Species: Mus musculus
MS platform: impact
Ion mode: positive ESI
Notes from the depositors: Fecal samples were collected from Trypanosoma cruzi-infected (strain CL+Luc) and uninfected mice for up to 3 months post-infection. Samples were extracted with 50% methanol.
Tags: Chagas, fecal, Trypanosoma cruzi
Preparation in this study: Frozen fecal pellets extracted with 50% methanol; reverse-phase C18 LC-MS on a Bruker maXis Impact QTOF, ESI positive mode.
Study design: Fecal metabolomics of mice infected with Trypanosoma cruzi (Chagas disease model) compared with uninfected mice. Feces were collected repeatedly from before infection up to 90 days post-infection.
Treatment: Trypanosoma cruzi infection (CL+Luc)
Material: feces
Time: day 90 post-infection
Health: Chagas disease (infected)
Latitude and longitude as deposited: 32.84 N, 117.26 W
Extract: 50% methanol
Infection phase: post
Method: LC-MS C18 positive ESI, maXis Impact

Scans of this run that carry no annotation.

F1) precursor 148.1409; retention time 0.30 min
(66.0260 34); (68.9893 90); (82.0205 84);
(84.0511 644); (84.0872 999); (84.9672 50);
(85.0358 36); (85.0918 50); (86.9987 490);
(87.0524 37); (96.9951 109); (98.9810 46);
(100.0295 130); (102.0642 33); (105.0091 553);
(110.0151 42); (115.0306 31); (118.0395 95);
(119.0284 37); (123.0189 205); (128.0257 240);
(130.0909 60); (146.0354 100); (146.1230 35);
(148.1390 457)

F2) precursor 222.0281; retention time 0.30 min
(84.9657 60); (98.9829 65); (108.9681 159);
(116.9939 68); (126.9784 188); (131.0078 61);
(135.0033 136); (138.9745 66); (144.9893 179);
(145.9895 67); (149.0166 51); (153.0169 179);
(154.9759 112); (162.9993 999); (164.0005 225);
(164.9970 140); (166.9955 48); (171.0294 120);
(172.9855 84); (181.0057 48); (189.0052 50);
(189.0404 274); (190.9938 390); (191.9963 78);
(192.9917 82); (200.9797 81); (218.9890 249);
(219.9891 65)

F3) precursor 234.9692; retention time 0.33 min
(84.9664 699); (98.9814 999); (102.9742 123);
(110.9805 182); (116.9914 310); (119.0245 180);
(128.9916 150); (131.0232 148); (135.0022 255);
(144.9877 405); (147.0016 154); (147.0191 121);
(153.0131 137); (158.9336 408); (159.0028 147);
(162.9995 599); (164.0009 194); (164.9973 212);
(166.0084 114); (176.9439 246); (190.9948 307);
(192.9917 197); (194.9537 152); (200.9810 150);
(216.1266 129); (218.9897 396); (219.9887 226);
(220.9871 200)

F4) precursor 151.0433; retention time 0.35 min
(68.9894 288); (82.0207 165); (84.9671 44);
(86.9992 887); (87.9995 112); (88.9977 91);
(96.9942 144); (97.9969 36); (98.9839 38);
(100.0304 156); (105.0095 999); (106.0103 121);
(107.0070 64); (110.0156 181); (112.0120 34);
(118.0410 126); (123.0194 412); (124.0212 56);
(125.0073 46); (128.0251 414); (129.0264 90);
(133.0378 34); (146.0359 163); (147.0367 32)

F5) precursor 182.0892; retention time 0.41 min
(77.0452 37); (84.0855 46); (91.0609 999);
(92.0625 86); (95.0550 412); (97.9749 80);
(104.1131 58); (105.0506 93); (107.0560 217);
(109.0707 51); (113.0154 57); (113.9707 97);
(116.9865 37); (118.0691 33); (119.0550 692);
(120.0581 54); (123.0500 529); (131.0234 88);
(133.0270 36); (136.0818 704); (137.0857 44);
(138.9727 39); (147.0468 67); (149.0354 120);
(154.9918 51); (156.9836 68); (157.0060 65);
(174.9883 71)

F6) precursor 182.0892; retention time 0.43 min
(65.0456 31); (91.0601 999); (92.0634 62);
(93.0616 31); (95.0553 472); (96.0587 32);
(97.9744 72); (103.0556 47); (105.0508 173);
(107.0541 155); (109.0705 73); (113.9705 63);
(118.0715 77); (119.0547 682); (120.0612 40);
(123.0499 554); (124.0527 31); (131.0256 63);
(135.0966 85); (136.0819 817); (138.0598 33);
(138.9947 48); (147.0482 101); (148.0442 80);
(149.0360 74); (156.9786 67); (171.0317 38);
(174.9890 58)

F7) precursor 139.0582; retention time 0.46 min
(66.0415 62); (82.0471 59); (92.0308 52);
(93.0513 999); (94.0527 116); (95.0677 114);
(97.0468 68); (110.0407 250); (111.0400 35);
(119.0411 307); (120.0258 51); (120.0445 43);
(121.0455 641); (122.0485 50); (137.0520 459);
(139.0564 212)

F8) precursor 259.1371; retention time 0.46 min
(82.0702 48); (84.0499 43); (84.0870 999);
(84.9640 47); (86.1019 65); (100.0282 44);
(114.0607 85); (122.1025 90); (126.0454 67);
(127.0899 70); (130.0573 51); (130.0889 51);
(142.0556 111); (144.0548 58); (145.0572 45);
(147.0043 54); (149.0356 62); (152.0741 55);
(162.0677 214); (163.0612 55); (166.0915 44);
(168.1088 146); (170.0869 155); (195.1174 563);
(213.1302 512); (215.1419 48); (229.0403 46);
(231.0384 46)

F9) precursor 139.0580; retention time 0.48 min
(66.0400 51); (82.0464 100); (92.0301 56);
(93.0513 999); (94.0484 146); (95.0530 45);
(97.0477 40); (103.0629 42); (110.0407 567);
(111.0424 69); (119.0406 511); (120.0264 61);
(121.0456 523); (122.0471 66); (125.9998 35);
(137.0515 879); (139.0553 147)

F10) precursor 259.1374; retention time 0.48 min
(83.0664 45); (84.0874 999); (85.0912 49);
(86.1023 69); (110.0674 51); (111.0685 37);
(114.0611 91); (126.0494 40); (127.0929 50);
(130.0556 55); (131.0252 60); (140.0783 53);
(142.0569 131); (144.0605 89); (145.0550 54);
(151.1265 42); (152.0770 53); (162.0656 160);
(163.0695 38); (168.1071 234); (169.1055 45);
(170.0858 211); (186.0652 53); (195.1183 551);
(213.1283 348); (214.1324 41); (254.0608 41);
(259.1334 55)

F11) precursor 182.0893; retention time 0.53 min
(77.0465 33); (91.0605 999); (92.0648 73);
(95.0558 358); (97.9736 31); (103.0605 40);
(105.0517 126); (107.0553 129); (109.0716 59);
(113.9718 41); (118.0701 84); (119.0552 556);
(123.0500 392); (131.0247 45); (135.0970 47);
(136.0815 674); (147.0502 61); (149.0361 42);
(156.9840 30); (163.0664 30)

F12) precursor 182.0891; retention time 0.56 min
(77.0453 75); (91.0606 999); (92.0644 55);
(95.0554 487); (105.0507 121); (107.0549 217);
(109.0693 47); (118.0709 104); (119.0548 598);
(120.0611 36); (123.0501 554); (131.0244 33);
(135.0993 40); (136.0816 616); (136.1039 32);
(137.0831 57); (147.0503 58); (149.0350 38)

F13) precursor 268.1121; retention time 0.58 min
(84.0878 49); (98.0671 41); (110.0781 124);
(119.0427 56); (131.0045 44); (136.0678 999);
(137.0671 100); (137.1110 197); (138.1167 46);
(150.0620 98); (152.0627 106); (161.0328 45);
(190.1003 72); (221.1689 184); (222.1730 56);
(266.1900 96)

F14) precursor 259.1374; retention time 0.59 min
(84.0512 41); (84.0878 999); (86.1043 41);
(114.0622 82); (122.1008 58); (130.0545 42);
(142.0557 133); (152.0760 30); (162.0671 30);
(163.0683 33); (166.0944 40); (168.1074 137);
(170.0882 200); (195.1179 435); (213.1284 339);
(214.1323 36); (215.1408 45); (259.1338 40)

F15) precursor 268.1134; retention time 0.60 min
(84.0862 112); (110.0773 77); (122.0769 52);
(135.0365 38); (136.0680 999); (137.0484 55);
(137.1140 217); (140.0765 47); (150.0611 50);
(152.0625 199); (190.0986 46); (221.1713 147);
(266.1942 76)

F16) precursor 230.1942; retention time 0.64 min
(72.0519 38); (84.0862 73); (86.1032 58);
(100.0815 999); (101.0839 51); (110.0766 56);
(114.0980 134); (137.1107 33); (164.0823 31);
(213.1626 30); (219.0332 31); (230.1918 146)

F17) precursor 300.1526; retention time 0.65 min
(86.1028 50); (112.0465 47); (121.0703 999);
(122.0738 131); (133.0702 53); (136.0825 42);
(144.0710 64); (150.0628 45); (150.0975 264);
(151.0975 42); (152.0613 94); (162.0820 89);
(184.0470 57); (187.1127 42); (213.1272 42);
(282.1369 176); (298.1815 52)

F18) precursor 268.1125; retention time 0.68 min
(84.0875 72); (110.0771 48); (119.0406 43);
(136.0673 999); (137.0687 60); (137.1129 135);
(150.0615 44); (152.0627 107); (221.1691 185);
(266.1905 68)

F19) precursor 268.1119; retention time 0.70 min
(84.0873 44); (119.0424 33); (136.0677 999);
(137.0710 67); (137.1126 104); (152.0627 79);
(221.1694 139); (266.1892 51)

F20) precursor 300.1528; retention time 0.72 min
(84.0879 52); (103.0598 38); (105.0525 36);
(110.0772 54); (121.0704 999); (122.0744 93);
(144.0695 40); (150.0973 318); (151.0980 41);
(152.0695 35); (157.1034 32); (282.1392 148);
(283.1385 46)

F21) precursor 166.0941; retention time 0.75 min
(77.0447 53); (84.9670 116); (91.0603 44);
(93.0773 63); (95.0561 58); (103.0604 788);
(104.0631 45); (105.0508 169); (120.0862 999);
(121.0897 73); (133.0584 37)

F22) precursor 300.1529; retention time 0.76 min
(70.0727 47); (93.0768 37); (103.0598 53);
(121.0705 999); (122.0721 74); (144.0679 34);
(150.0972 371); (264.1301 30); (282.1378 107)

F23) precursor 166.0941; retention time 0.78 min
(77.0461 49); (79.0617 45); (91.0609 78);
(93.0759 62); (95.0552 49); (103.0607 768);
(104.0635 61); (105.0507 107); (120.0866 999);
(121.0897 77)

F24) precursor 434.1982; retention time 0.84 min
(99.0590 117); (110.0782 117); (127.0934 294);
(151.0916 139); (159.0681 127); (169.1040 999);
(170.1026 111); (183.1192 249); (201.0746 784);
(215.0917 182); (240.1746 157); (246.0306 193);
(257.2021 291); (266.1042 184); (272.1431 347);
(289.1741 134); (304.1191 110); (306.1347 211);
(323.1637 327); (324.1615 167); (347.1618 133);
(368.2323 109); (374.1710 314); (392.1827 552);
(406.2000 128); (416.1808 308); (417.1682 184);
(432.1871 110)

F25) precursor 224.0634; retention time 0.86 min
(106.0721 50); (107.0542 44); (116.0551 152);
(132.0871 39); (134.0663 227); (144.0500 233);
(162.0602 999); (163.0639 57); (164.0399 47);
(178.0829 32)

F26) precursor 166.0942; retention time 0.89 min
(77.0452 37); (79.0610 57); (91.0604 71);
(93.0763 66); (95.0556 57); (103.0603 781);
(104.0642 52); (105.0506 125); (120.0867 999);
(121.0899 74)

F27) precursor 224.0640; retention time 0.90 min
(116.0548 137); (132.0872 32); (134.0661 240);
(144.0501 132); (162.0605 999); (163.0635 67);
(164.0396 77); (178.0798 43)

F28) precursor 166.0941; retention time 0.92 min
(77.0457 33); (79.0611 48); (91.0609 84);
(93.0767 67); (95.0557 50); (103.0604 772);
(104.0638 53); (105.0509 133); (120.0866 999);
(121.0897 71)

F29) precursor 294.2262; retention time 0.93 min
(72.0883 77); (84.0889 64); (107.0551 307);
(120.0874 69); (136.0792 31); (149.0659 81);
(206.1228 999); (207.1256 118); (277.1967 75)

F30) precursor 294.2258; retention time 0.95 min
(72.0883 37); (84.0872 42); (100.0829 56);
(107.0551 378); (108.0588 44); (110.0782 36);
(120.0869 37); (149.0651 59); (150.0676 32);
(206.1225 999); (207.1267 115); (277.1943 65);
(294.2215 44)

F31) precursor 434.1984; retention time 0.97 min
(112.0435 89); (112.1180 129); (120.0851 89);
(127.0931 282); (159.0647 229); (169.1022 999);
(170.1051 72); (183.1199 110); (198.1649 119);
(201.0743 799); (218.1017 94); (235.0612 151);
(240.1749 190); (257.2044 202); (267.1857 81);
(272.1491 160); (289.1725 177); (304.1168 99);
(306.1361 180); (308.2091 71); (323.1616 416);
(347.1625 113); (374.1711 113); (392.1836 429);
(393.1841 109); (406.2018 95); (416.1813 211);
(417.1866 96)

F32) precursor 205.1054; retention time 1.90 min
(91.0609 109); (107.0529 39); (115.0602 264);
(116.0546 65); (117.0639 74); (118.0710 978);
(119.0705 55); (130.0701 272); (132.0864 408);
(142.0710 260); (143.0783 471); (144.0492 201);
(144.0859 418); (146.0650 999); (147.0700 38);
(148.0446 68); (155.0676 54); (159.0968 167);
(160.0816 48); (162.0594 166); (170.0665 150);
(171.0672 39); (174.9904 44); (184.9747 41);
(188.0743 139)

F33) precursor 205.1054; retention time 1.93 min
(91.0601 80); (115.0597 242); (116.0653 64);
(117.0650 217); (118.0708 974); (119.0733 53);
(130.0709 207); (132.0863 315); (142.0704 260);
(143.0536 34); (143.0789 480); (144.0492 62);
(144.0871 447); (146.0657 999); (147.0678 106);
(155.0675 62); (159.0969 136); (160.0805 43);
(162.0610 112); (170.0654 197); (174.9916 41);
(188.0746 167)

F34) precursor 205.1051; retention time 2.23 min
(91.0603 49); (115.0598 113); (117.0646 130);
(118.0706 799); (119.0736 37); (130.0710 183);
(132.0860 232); (142.0708 241); (143.0788 382);
(144.0862 367); (145.0886 34); (146.0654 999);
(147.0700 48); (155.0660 53); (159.0969 145);
(160.0810 37); (170.0650 207); (188.0750 146)

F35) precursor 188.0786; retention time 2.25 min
(91.0604 192); (115.0596 486); (116.0629 74);
(117.0642 194); (118.0708 999); (119.0751 66);
(140.0548 52); (142.0703 242); (143.0780 729);
(144.0855 318); (146.0654 292); (155.0644 65);
(170.0651 111)

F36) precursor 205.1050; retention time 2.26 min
(91.0611 72); (115.0600 233); (116.0643 31);
(117.0662 139); (118.0712 894); (119.0747 88);
(130.0707 199); (132.0862 328); (133.0907 31);
(142.0700 185); (143.0780 450); (144.0860 475);
(146.0658 999); (147.0694 76); (155.0660 42);
(159.0969 204); (160.0829 43); (170.0650 211);
(188.0747 127)

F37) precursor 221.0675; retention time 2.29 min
(107.0664 176); (108.0739 627); (169.0701 76);
(170.0758 69); (185.0870 542); (186.0954 999);
(187.1000 49)

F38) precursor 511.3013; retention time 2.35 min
(98.1034 44); (119.0530 54); (129.1436 58);
(155.1236 136); (162.0627 58); (169.1393 55);
(214.1964 110); (225.0920 56); (229.2065 91);
(238.1607 49); (251.0762 219); (252.0782 53);
(254.1920 61); (265.0904 339); (266.0912 72);
(282.1491 38); (348.1291 62); (419.1988 82);
(420.2040 36); (464.2592 95); (465.2584 36);
(475.2716 45); (476.2557 79); (477.2603 72);
(493.2837 999); (494.2877 386); (495.2974 86)

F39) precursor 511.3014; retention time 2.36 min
(98.1030 58); (100.0822 39); (112.1195 41);
(138.0606 37); (155.1240 212); (162.0595 37);
(169.1380 75); (212.1815 34); (214.1965 214);
(225.0979 80); (229.2075 94); (238.1614 75);
(241.1030 33); (251.0757 232); (252.0769 58);
(254.1920 53); (265.0905 531); (266.0938 129);
(419.2052 46); (422.2155 41); (450.2374 42);
(464.2668 40); (475.2675 34); (476.2593 140);
(493.2843 999); (494.2854 331); (495.2852 45);
(511.2949 336)

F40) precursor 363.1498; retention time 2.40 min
(84.0874 47); (86.0412 189); (86.1031 41);
(110.0774 42); (111.0608 48); (130.0701 43);
(136.0814 81); (144.0888 43); (156.0878 41);
(176.0764 56); (205.1047 53); (232.1147 53);
(260.1069 330); (278.1165 363); (304.0975 999);
(305.1002 130); (318.2220 48)

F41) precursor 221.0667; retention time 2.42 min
(107.0663 280); (108.0747 999); (146.0764 41);
(159.0834 61); (169.0660 102); (170.0783 114);
(185.0872 780); (186.0949 946); (187.0979 109);
(221.0634 133)

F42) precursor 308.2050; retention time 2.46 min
(84.0886 74); (114.0595 67); (121.0809 47);
(137.1130 635); (138.1166 89); (148.0899 40);
(162.0603 55); (197.0502 67); (205.1715 38);
(220.1841 45); (221.1705 178); (222.2009 50);
(262.1937 65); (264.2117 500); (265.2152 50);
(266.1921 217); (306.1902 38); (308.2014 999)

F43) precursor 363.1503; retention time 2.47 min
(86.0413 178); (113.0772 36); (148.0457 34);
(150.0596 37); (176.0769 47); (231.0835 57);
(232.1100 83); (233.0952 54); (260.1076 400);
(261.1108 54); (276.1009 33); (278.1184 408);
(279.1198 74); (304.0966 999); (305.0997 157)

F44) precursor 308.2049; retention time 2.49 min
(84.0890 71); (86.1061 61); (96.0783 42);
(100.0811 102); (101.0856 132); (110.0735 53);
(110.1027 44); (120.0878 84); (121.0316 64);
(122.0706 46); (128.1132 52); (137.1131 872);
(146.0872 62); (156.0742 56); (205.1748 72);
(220.1831 82); (221.1664 320); (222.1756 59);
(222.2004 64); (231.1208 44); (246.2012 55);
(262.1966 60); (264.2091 457); (265.2133 51);
(266.1605 50); (266.1917 211); (290.1935 42);
(308.2008 999)

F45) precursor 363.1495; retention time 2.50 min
(84.0875 89); (86.0418 99); (86.1031 50);
(103.0604 51); (110.0752 59); (113.0779 64);
(121.0685 62); (136.0832 47); (150.0630 76);
(162.0597 61); (167.1130 139); (205.1018 96);
(231.0833 70); (232.1060 45); (260.1063 351);
(261.1093 50); (278.1183 422); (285.1022 109);
(304.0508 70); (304.0965 999); (305.0984 56);
(346.1195 55)

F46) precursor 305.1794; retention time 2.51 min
(82.0720 73); (84.0496 41); (84.0868 90);
(85.0351 102); (86.1042 126); (97.0723 44);
(100.0815 999); (101.0811 56); (107.0564 72);
(115.0816 52); (125.0698 75); (126.0952 83);
(130.0916 49); (132.1069 82); (133.1131 42);
(137.1140 344); (143.0761 41); (145.1017 50);
(146.0862 389); (158.1250 65); (169.1374 53);
(221.1709 86); (228.0660 42); (258.1119 42);
(259.1690 82); (262.1958 103); (264.2106 270);
(266.1925 131)

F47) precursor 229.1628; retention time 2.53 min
(69.0771 93); (70.0714 280); (71.0762 50);
(81.0781 62); (84.0873 140); (86.1030 360);
(110.0734 80); (116.0765 999); (122.0652 57);
(149.0666 110); (163.0807 82); (227.0978 50)

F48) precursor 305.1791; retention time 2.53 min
(74.0673 40); (82.0710 58); (84.0879 72);
(86.1032 96); (100.0821 999); (101.0846 44);
(110.0702 45); (125.0645 50); (126.0964 42);
(128.0748 62); (129.1068 45); (130.0923 68);
(132.1077 77); (137.1128 313); (143.0774 42);
(145.1033 61); (146.0865 373); (162.0621 51);
(173.0946 36); (215.1431 55); (220.1836 42);
(221.1690 90); (241.1047 36); (241.1639 45);
(259.1694 84); (262.1998 42); (264.2097 175);
(266.1918 105)

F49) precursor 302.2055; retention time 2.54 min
(74.0692 61); (84.0870 120); (85.0357 57);
(95.0555 47); (100.0815 999); (102.0975 437);
(110.0780 49); (111.0622 72); (121.0718 54);
(123.1222 167); (125.0660 127); (126.0965 98);
(127.0907 45); (132.1068 115); (142.0950 60);
(143.0738 66); (144.1096 78); (145.1030 156);
(146.0862 282); (162.0605 105); (195.1217 72);
(215.1442 52); (233.1560 51); (241.1598 66);
(258.1127 49); (259.1646 62); (300.1912 47);
(302.2020 209)

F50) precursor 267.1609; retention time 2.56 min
(70.0730 53); (72.0867 100); (83.0662 65);
(84.0870 131); (110.0737 84); (116.0771 94);
(120.0859 101); (129.0794 64); (137.0656 999);
(138.0706 120); (140.0768 91); (156.0856 51);
(163.1041 126); (179.0726 80); (186.0948 60);
(189.1202 51); (221.1706 90); (224.1295 58);
(233.1475 57); (256.1327 71); (259.1426 115)

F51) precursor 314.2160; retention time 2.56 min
(83.0658 90); (84.0882 70); (93.0513 44);
(95.0668 74); (96.0509 47); (107.0532 42);
(110.0770 999); (111.0819 60); (116.0746 50);
(120.0879 62); (130.0714 49); (130.0896 45);
(139.0558 43); (153.0722 90); (156.0823 370);
(167.0902 50); (171.0831 50); (182.0919 54);
(184.1126 52); (212.1116 42); (240.1877 51);
(253.1983 42); (268.1753 56); (268.2075 633);
(269.1888 58); (269.2114 62); (295.1571 43);
(314.2114 633)
